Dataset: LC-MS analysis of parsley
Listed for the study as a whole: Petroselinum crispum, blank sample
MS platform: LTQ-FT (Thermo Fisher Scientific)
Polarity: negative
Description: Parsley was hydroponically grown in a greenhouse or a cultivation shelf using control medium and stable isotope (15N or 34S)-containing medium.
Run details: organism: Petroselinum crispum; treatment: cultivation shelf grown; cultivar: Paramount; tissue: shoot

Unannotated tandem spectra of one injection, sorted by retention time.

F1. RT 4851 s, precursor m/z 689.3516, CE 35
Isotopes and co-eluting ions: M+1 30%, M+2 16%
221.0856 4
235.0687 3
305.1514 6
323.2837 4
345.1729 3
397.1137 100
415.2827 34
431.3076 2
433.1835 4
547.4572 3
581.1446 6
603.2357 3
611.4189 3
613.2141 2
617.6740 3
631.6864 2
645.6305 7
653.2878 66

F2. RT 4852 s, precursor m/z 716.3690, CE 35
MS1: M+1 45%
272.1569 15
280.2481 14
329.3565 100
403.0845 16
409.4913 24
468.3496 22
479.8137 33
530.6070 18
569.7512 66
570.6921 39
618.6791 47
653.4683 53
654.6314 37
670.5832 23
671.3632 19
672.7248 31
688.4468 43
698.4140 81

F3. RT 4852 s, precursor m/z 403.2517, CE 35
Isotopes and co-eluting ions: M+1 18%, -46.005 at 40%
229.2894 4
303.1371 6
315.3829 6
327.1938 3
329.1774 5
335.3884 4
339.3483 92
341.0301 4
345.1215 9
357.1629 100
358.0215 7
359.2241 18
362.1915 5
367.0910 3
377.1361 3
384.6873 15
385.4668 53
387.1484 7

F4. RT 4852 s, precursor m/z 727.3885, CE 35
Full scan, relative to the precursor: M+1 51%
224.0580 51
255.2439 41
258.3013 38
265.2671 37
425.1693 80
457.1442 42
467.4084 54
471.2077 76
485.0939 41
554.2239 38
569.4350 65
572.3829 64
643.0734 46
663.2991 100
669.6982 44
681.0467 61
683.3724 58
709.5053 89

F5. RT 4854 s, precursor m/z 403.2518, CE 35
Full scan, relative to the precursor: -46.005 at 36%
154.8827 1
218.8184 1
241.1822 1
313.0513 1
323.1009 2
334.8638 4
339.2571 100
341.3312 3
343.2058 3
356.3016 2
357.1938 95
359.1074 5
383.6589 6
385.3617 24
387.3786 7
388.2813 12
401.0631 1

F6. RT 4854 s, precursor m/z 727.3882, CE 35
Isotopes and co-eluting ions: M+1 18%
255.0293 45
355.3166 39
447.5353 64
479.3956 48
519.6633 61
522.0643 53
557.8095 86
563.3237 83
595.1954 38
609.1094 57
612.8960 50
642.9120 81
655.2751 62
659.2077 87
663.3284 72
669.9161 100
681.5176 56
709.3047 81

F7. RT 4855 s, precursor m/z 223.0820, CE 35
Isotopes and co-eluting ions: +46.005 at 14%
136.9760 1
161.0355 1
163.0143 100
176.9094 1
179.0456 3
181.0148 3
205.1626 6
208.2335 2

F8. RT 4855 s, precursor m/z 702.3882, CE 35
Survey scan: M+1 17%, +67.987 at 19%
388.1965 4
416.2200 6
431.3644 5
435.3903 4
445.3855 5
446.0131 8
447.5469 4
518.5664 12
576.1703 7
578.9488 5
618.0681 6
639.7466 5
653.1545 5
656.0972 100
658.4276 4
666.5184 5
683.7394 5
684.4448 13

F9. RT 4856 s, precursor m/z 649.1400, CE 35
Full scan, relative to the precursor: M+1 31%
335.0864 3
337.0257 2
359.9221 2
399.2327 2
427.4584 2
449.2899 5
453.2583 2
455.3494 2
533.5471 2
565.7004 4
569.2086 3
573.2072 2
602.9172 3
604.2397 10
605.3936 100
615.5662 4
617.3464 5
630.6896 12

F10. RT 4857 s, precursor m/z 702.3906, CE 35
390.0610 11
415.7027 5
446.2653 12
447.3414 9
491.0856 10
574.4362 5
616.3241 6
618.3727 6
639.2923 10
654.3830 7
656.2686 100
658.0646 5
660.2692 11
670.6176 10
674.9512 17
680.2770 7
684.2625 9
685.9778 4

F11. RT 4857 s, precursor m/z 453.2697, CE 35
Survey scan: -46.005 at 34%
407.3616 100
417.2111 1
435.0235 2

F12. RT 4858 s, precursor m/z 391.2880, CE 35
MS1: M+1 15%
134.8814 1
255.0712 2
311.2522 1
327.3805 11
337.0688 4
341.1298 1
345.2303 100
347.2561 3
355.3474 2
373.2992 12
374.3053 3

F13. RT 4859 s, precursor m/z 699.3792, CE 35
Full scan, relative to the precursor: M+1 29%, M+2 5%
397.1564 5
415.1895 2
653.3185 100

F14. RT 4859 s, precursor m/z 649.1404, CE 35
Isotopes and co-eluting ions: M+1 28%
249.1981 3
252.0704 2
271.3266 2
307.3691 1
389.3860 1
448.4481 2
450.1466 1
500.3840 1
529.1122 5
538.4214 2
559.4421 1
565.0297 2
568.1974 5
601.0436 1
603.1651 3
605.3183 100
613.6912 3
630.4828 7

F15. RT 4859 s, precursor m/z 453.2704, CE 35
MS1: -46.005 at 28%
323.3609 1
407.3211 100
435.2007 6

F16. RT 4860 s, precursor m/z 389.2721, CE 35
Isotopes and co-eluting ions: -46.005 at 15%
157.1235 1
171.0727 2
185.0124 2
187.1161 1
191.1163 2
199.1515 3
205.1871 2
325.1713 3
329.1054 2
343.2246 16
345.1962 2
355.3119 1
359.2250 2
371.2942 100
372.7044 9

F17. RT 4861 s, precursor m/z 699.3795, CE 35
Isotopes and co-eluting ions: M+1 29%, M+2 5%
397.1791 6
653.3167 100
681.2479 1

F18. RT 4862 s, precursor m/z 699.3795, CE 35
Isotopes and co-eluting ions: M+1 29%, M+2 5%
290.8702 2
364.9569 1
397.1977 6
398.1366 4
416.4598 2
440.8063 1
601.3434 2
623.5632 1
653.4844 31
654.3779 100
656.4033 1
684.4736 2
685.3553 2

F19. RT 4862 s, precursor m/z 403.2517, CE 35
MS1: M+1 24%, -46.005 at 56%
136.8284 2
195.0982 2
251.0803 2
263.3208 2
267.1429 2
287.2184 2
289.0614 2
291.2224 3
321.3719 2
327.1686 2
333.0825 3
341.3701 23
342.9222 2
359.2243 100
361.2042 3
378.4550 2
386.7255 8
388.8773 3

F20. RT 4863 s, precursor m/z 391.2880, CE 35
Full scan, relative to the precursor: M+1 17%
166.9840 1
207.2270 1
237.1907 1
305.3309 1
307.0609 2
327.3700 9
329.1927 2
337.2557 1
345.1822 100
345.8956 2
347.3610 3
373.4272 12
375.2341 2
376.4410 1

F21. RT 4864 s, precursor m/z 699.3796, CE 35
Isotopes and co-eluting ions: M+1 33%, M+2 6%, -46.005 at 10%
397.2011 7
415.3391 1
653.3212 100
655.7601 1

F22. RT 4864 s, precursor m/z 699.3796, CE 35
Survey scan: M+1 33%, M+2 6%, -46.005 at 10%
396.8354 2
397.6812 2
398.3594 3
416.3676 3
601.4020 2
603.2866 1
616.0913 1
630.6476 2
637.5043 2
653.2360 15
654.2161 100
662.6423 2
681.5934 1
683.6881 2

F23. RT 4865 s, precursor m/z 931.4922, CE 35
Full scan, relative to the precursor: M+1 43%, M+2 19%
465.4437 23
600.3017 5
754.5482 5
801.6641 13
859.2612 33
869.6635 14
873.2144 8
885.0667 71
895.3914 24
903.5859 81
908.1671 16
913.3342 100

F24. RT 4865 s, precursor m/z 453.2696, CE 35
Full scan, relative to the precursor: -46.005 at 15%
407.3474 100
434.8163 3
435.4885 5

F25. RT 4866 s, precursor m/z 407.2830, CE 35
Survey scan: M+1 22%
310.8398 2
325.2783 2
329.2611 6
343.2797 16
361.1414 10
371.4329 1
389.3380 100

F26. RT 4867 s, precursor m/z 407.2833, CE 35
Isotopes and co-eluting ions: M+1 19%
310.9430 2
329.3593 6
343.3224 15
360.4227 1
361.2178 6
389.3856 100

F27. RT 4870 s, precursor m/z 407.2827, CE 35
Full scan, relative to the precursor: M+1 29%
311.0369 3
329.3011 4
343.3692 11
361.0963 7
363.3658 1
389.3554 100

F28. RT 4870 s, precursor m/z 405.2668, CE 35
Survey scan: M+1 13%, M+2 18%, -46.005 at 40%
123.8445 1
224.7500 2
315.3549 3
333.1631 1
341.2978 46
343.4264 6
359.2370 100
382.8878 2
387.4351 48
396.4196 2

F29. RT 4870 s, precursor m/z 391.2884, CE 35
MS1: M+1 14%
228.9265 1
275.2087 1
299.3721 2
306.8930 1
327.3693 10
345.2038 100
347.2412 5
372.8523 3
375.4464 1
376.1367 2

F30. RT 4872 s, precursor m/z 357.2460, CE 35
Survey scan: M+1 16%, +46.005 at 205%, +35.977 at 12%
187.0269 2
215.1331 5
229.1704 6
231.1258 4
241.2776 2
243.0897 5
257.2642 8
283.2584 2
285.2749 9
287.0199 2
297.3678 17
299.2842 5
311.1006 3
313.2696 3
315.2717 5
323.3463 19
339.3455 100
341.2961 10

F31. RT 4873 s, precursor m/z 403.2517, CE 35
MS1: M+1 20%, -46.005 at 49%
285.3190 2
313.0624 2
341.2835 41
343.1464 2
345.2187 1
359.1941 100
363.1860 3
376.7906 1
387.3351 58

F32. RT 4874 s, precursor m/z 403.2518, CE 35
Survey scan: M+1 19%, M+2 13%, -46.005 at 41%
129.9614 2
149.0842 2
215.0476 4
229.1816 5
269.3395 4
274.1121 2
290.1564 2
306.9873 3
329.1300 3
331.3087 2
339.2355 82
343.3655 4
357.0560 100
359.2192 5
361.1516 2
371.1769 3
385.2595 55
387.3382 15

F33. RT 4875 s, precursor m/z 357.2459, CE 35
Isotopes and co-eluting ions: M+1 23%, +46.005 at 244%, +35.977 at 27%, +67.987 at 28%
185.0755 2
215.2263 4
229.0153 2
231.2865 2
243.0634 5
257.2122 3
269.0331 3
271.2925 5
273.3375 2
285.2472 5
293.1782 2
295.3369 3
297.3293 15
311.1157 3
315.3277 3
323.2908 12
339.2617 100
341.3873 13

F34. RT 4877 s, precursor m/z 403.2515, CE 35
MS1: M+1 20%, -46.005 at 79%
202.9811 1
239.1409 1
247.1458 3
255.3192 3
287.0716 3
303.1392 2
309.1567 2
315.2184 2
319.0811 6
325.2436 1
329.9075 1
339.2729 76
345.1768 2
357.2236 100
385.3503 42
387.3944 20
388.1508 3
393.9510 1

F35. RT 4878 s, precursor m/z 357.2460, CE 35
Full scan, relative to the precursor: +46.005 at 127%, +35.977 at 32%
187.0211 2
215.1222 5
229.2361 2
243.2283 6
257.1225 5
269.3092 2
271.1827 5
285.2572 5
287.1778 2
295.3094 2
297.3493 10
299.2465 4
311.1882 5
315.2568 3
321.2443 2
323.2989 11
339.3293 100
341.2712 12

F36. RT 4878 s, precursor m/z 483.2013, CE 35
173.0244 12
200.8882 10
218.0816 15
255.2686 100
274.3416 12
335.2398 52
381.0538 10
387.0269 11
399.2372 21
412.1949 15
420.2312 10
421.3993 15
424.5152 14
437.4189 18
438.4296 9
447.3491 36
463.9887 26
465.4700 88

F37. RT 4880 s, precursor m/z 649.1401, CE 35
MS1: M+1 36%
261.2051 2
279.1485 2
336.7441 1
411.1620 2
429.1759 3
430.4410 1
470.1842 3
476.3013 2
481.3033 2
500.3315 1
518.9982 3
575.3078 2
577.2216 5
602.9972 6
605.2001 100
617.3658 1
621.2056 4
631.2335 17

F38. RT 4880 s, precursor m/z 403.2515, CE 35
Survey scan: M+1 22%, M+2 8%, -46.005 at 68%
125.0526 2
207.0679 3
210.9749 3
219.9952 3
289.1488 3
315.1085 2
317.2811 2
319.0351 2
321.1465 5
339.3658 100
341.3784 5
352.6601 2
357.1631 71
359.1912 13
367.1655 4
369.4255 6
385.3001 51
387.4553 13

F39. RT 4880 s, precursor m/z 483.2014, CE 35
178.9422 11
245.1621 9
283.2945 10
285.0335 10
293.2223 12
296.3632 25
329.1721 32
335.1652 20
346.8405 16
398.7484 17
419.2367 17
423.4581 11
435.7272 18
438.5115 18
447.4533 26
453.1481 14
454.9524 10
465.4169 100

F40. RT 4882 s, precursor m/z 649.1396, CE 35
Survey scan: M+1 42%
270.1345 2
319.1277 1
335.3668 1
344.2724 2
354.9401 2
497.4501 3
507.1912 3
528.5612 1
553.2431 1
566.0446 3
593.1315 2
602.4319 5
603.2122 4
603.8875 1
605.3038 100
607.3675 2
631.3322 2

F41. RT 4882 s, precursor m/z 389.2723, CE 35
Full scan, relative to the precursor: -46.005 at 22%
171.1485 3
187.0571 2
191.1388 2
205.1068 7
289.2773 1
343.2767 9
345.2029 3
371.2989 100
372.3193 15
373.3260 11

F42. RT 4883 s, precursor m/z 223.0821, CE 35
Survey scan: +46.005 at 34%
153.0553 2
154.9682 1
163.0345 100
165.2162 1
167.0347 2
177.1012 2
178.9938 2
181.0891 17
195.0938 4
202.9638 1
205.0372 7

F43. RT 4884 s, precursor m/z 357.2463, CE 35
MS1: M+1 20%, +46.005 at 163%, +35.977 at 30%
287.3315 1
341.2796 100
343.2225 5

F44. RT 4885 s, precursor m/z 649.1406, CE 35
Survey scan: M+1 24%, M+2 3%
202.1990 2
273.2245 2
293.1782 3
338.3431 2
477.3435 2
483.4115 1
507.2737 2
531.6016 1
565.2693 3
580.1571 2
602.6096 6
605.2886 100
607.0892 1
613.8314 1
617.0206 5
625.5573 9
626.1889 4
631.1581 11

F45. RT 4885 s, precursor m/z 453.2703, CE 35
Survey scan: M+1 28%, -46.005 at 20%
407.3560 100
435.2138 6

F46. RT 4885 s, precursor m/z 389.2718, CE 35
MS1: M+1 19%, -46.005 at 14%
134.9811 1
159.0356 1
171.1615 3
173.1168 2
177.0243 2
185.1294 3
186.9639 3
191.1359 2
199.2350 2
201.1199 1
205.1584 5
274.1591 1
343.2406 7
353.2157 2
371.2781 100
372.3968 13
373.3178 16
374.2574 2

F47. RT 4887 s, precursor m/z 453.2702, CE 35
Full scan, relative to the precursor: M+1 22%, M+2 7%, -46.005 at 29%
407.4184 100
435.1345 9

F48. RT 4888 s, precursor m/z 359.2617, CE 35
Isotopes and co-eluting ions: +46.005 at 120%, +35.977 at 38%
325.3079 2
341.3713 100
343.2705 6

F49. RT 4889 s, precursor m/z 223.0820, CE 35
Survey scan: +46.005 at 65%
161.0456 2
163.0442 100
176.9427 3
179.2206 2
181.0493 9
193.2393 2
195.1143 2
205.1071 10

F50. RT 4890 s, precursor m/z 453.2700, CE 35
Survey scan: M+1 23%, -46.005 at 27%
407.3514 100
434.9095 4

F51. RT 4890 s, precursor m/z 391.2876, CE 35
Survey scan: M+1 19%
206.9510 1
299.3102 3
345.2568 100
347.2500 1
372.2498 2
373.3282 32
375.3951 2
376.3436 1

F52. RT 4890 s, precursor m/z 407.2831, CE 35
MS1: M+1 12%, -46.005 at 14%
343.4075 10
361.0732 4
389.3672 100

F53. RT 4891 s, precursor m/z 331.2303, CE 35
285.1069 8
287.2136 2
313.2427 100
315.1849 3

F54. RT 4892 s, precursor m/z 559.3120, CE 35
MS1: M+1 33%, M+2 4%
253.1136 6
254.2305 1
286.1760 1
298.8790 2
333.8693 3
347.9127 1
349.2538 2
420.3347 2
463.7946 1
476.6795 1
498.0616 1
514.1406 100
516.4424 2
524.0493 2
532.4600 1
540.0810 1
542.0439 7
543.3973 1

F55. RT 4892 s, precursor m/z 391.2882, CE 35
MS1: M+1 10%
229.1513 1
317.3117 1
331.1652 1
337.3167 1
345.2623 100
347.2863 5
349.1377 1
357.2713 3
363.2170 1
370.9931 2
372.7033 8
373.3368 33
375.3990 1

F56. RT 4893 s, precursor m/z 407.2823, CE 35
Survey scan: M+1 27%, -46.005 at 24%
310.8962 1
329.3574 2
343.4136 11
361.3487 3
389.4553 100

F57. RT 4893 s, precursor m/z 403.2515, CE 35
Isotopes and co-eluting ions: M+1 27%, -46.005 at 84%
222.9398 2
273.2620 2
297.3352 1
301.1494 1
341.4030 27
359.2827 100
360.8472 1
375.2591 2
387.2405 52
388.0793 2
389.2629 5

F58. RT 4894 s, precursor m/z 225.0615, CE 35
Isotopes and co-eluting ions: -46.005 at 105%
178.9894 5
181.1619 3
197.1976 1
207.0269 100
208.9929 4

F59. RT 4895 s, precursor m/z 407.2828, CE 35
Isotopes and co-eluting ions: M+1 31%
329.3154 2
343.4159 10
361.1414 5
389.3586 100

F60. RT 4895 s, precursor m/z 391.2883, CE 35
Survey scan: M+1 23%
210.9465 1
249.2286 1
299.3495 2
311.3884 2
327.3940 10
332.2332 2
345.2289 100
347.0154 4
348.1548 2
372.4319 1
373.2984 23
374.1528 3
375.4285 4

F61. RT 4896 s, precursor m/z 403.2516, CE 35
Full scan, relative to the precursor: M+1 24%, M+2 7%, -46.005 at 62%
150.8548 1
272.2224 2
317.9139 2
320.9911 1
331.4120 1
339.1830 2
340.1922 1
341.2691 43
358.8083 22
359.4148 100
361.2134 2
369.3076 3
371.3626 2
383.3421 6
387.3617 63
389.3662 5

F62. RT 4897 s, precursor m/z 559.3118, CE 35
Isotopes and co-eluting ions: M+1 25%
253.0680 4
254.1932 5
277.2851 27
278.2173 50
342.2350 1
476.0772 3
512.9183 10
514.1392 100
516.3511 3
542.2794 2

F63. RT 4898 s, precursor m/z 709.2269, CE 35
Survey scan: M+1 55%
263.0533 1
279.2728 2
307.3317 1
439.4001 1
453.3066 1
456.4151 3
471.2845 100
514.6585 11
515.2657 66
529.6506 1
547.2854 3
649.3681 1
663.4952 1
681.2198 2
691.3578 10
698.4418 1

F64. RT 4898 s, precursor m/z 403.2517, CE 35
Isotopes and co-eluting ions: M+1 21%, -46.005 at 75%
154.8358 2
214.0959 1
255.0876 1
313.2480 3
340.8116 5
358.7102 12
359.3460 100
361.2552 2
363.6797 2
369.0821 1
387.4128 70
389.3717 5
390.1067 4

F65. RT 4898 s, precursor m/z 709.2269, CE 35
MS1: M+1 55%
223.2153 3
271.2178 3
322.1520 6
369.2867 3
428.1586 3
456.3091 3
471.2964 76
472.3338 100
477.1661 11
501.2365 5
515.1604 76
516.1779 73
537.7205 3
545.6075 3
646.4457 7
691.4778 19
692.5082 9
700.9678 4

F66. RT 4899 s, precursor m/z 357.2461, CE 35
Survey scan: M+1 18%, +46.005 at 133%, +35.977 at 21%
201.0771 2
215.2377 3
227.2492 2
243.2120 6
257.2690 3
258.9442 2
271.1426 4
283.2609 2
285.2858 3
287.2128 3
295.2801 2
297.3252 5
299.2391 3
311.1723 2
313.2113 6
323.3840 20
339.2737 100
341.3963 13

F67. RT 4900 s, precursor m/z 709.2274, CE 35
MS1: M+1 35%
456.3654 1
459.2741 2
471.3727 100
515.2107 75
662.3655 2
691.5009 2

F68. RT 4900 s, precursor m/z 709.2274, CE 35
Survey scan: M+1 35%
385.1501 1
388.2298 1
398.3735 1
454.2543 2
457.4250 2
471.2874 96
472.2348 100
472.8983 6
478.0098 2
501.0536 2
515.0150 56
516.1285 65
531.8342 2
645.5612 2
663.5577 1
665.3828 1
691.6152 10
692.4779 6

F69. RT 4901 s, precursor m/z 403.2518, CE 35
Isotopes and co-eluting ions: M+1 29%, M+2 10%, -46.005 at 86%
152.8807 5
190.8244 2
207.1154 1
229.2744 4
255.2514 1
276.7910 1
284.1949 1
303.1560 2
309.3852 2
339.2355 81
341.1569 3
357.2433 100
359.3313 9
365.2529 2
367.2777 5
385.1720 32
386.0738 1
388.1395 1

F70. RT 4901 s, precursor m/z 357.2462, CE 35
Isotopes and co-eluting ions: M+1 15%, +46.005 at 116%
185.0592 4
215.0440 5
229.1545 3
243.0444 5
257.1830 4
259.2755 2
271.2158 5
273.2254 2
285.2218 6
297.3525 8
299.3095 7
301.2469 2
311.2355 3
313.3311 5
321.2378 3
323.3867 14
339.2841 100
341.4021 18

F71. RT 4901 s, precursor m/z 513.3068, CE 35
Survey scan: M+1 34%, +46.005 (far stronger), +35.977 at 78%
163.0316 7
250.9718 2
253.0368 13
265.1868 2
277.2579 100
347.2915 2
349.1284 9
350.3145 3
352.9941 3
355.3277 4
361.1822 3
387.2988 5
396.9985 7
467.2706 12
469.9688 2
487.2357 3
495.2412 25
504.2154 7

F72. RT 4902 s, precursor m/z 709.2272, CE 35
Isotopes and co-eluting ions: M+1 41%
279.3175 1
457.3702 2
471.2914 85
472.4090 46
485.5049 1
515.1430 100
516.1230 32
533.1274 1
547.9348 1
665.2920 3
666.4090 1
673.4031 1
677.5633 1
682.1988 1
691.3493 4

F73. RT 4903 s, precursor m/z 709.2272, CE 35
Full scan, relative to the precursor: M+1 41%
335.3614 3
369.6887 3
416.3256 6
440.2742 4
457.5280 4
461.5041 7
471.2733 36
472.3361 62
473.3488 86
515.0609 41
515.9502 46
517.1678 100
639.5461 5
651.5181 5
664.3856 7
667.2305 8
692.9612 8
696.7761 5

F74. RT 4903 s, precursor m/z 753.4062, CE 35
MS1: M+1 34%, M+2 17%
290.3212 8
347.4052 6
351.1461 9
423.3046 10
443.2173 8
559.2841 16
595.7399 16
597.0948 7
617.9242 23
668.5926 11
689.0611 10
695.1610 26
707.2602 100
709.3216 34
726.1302 16
735.4649 14
736.4739 9
750.5527 19
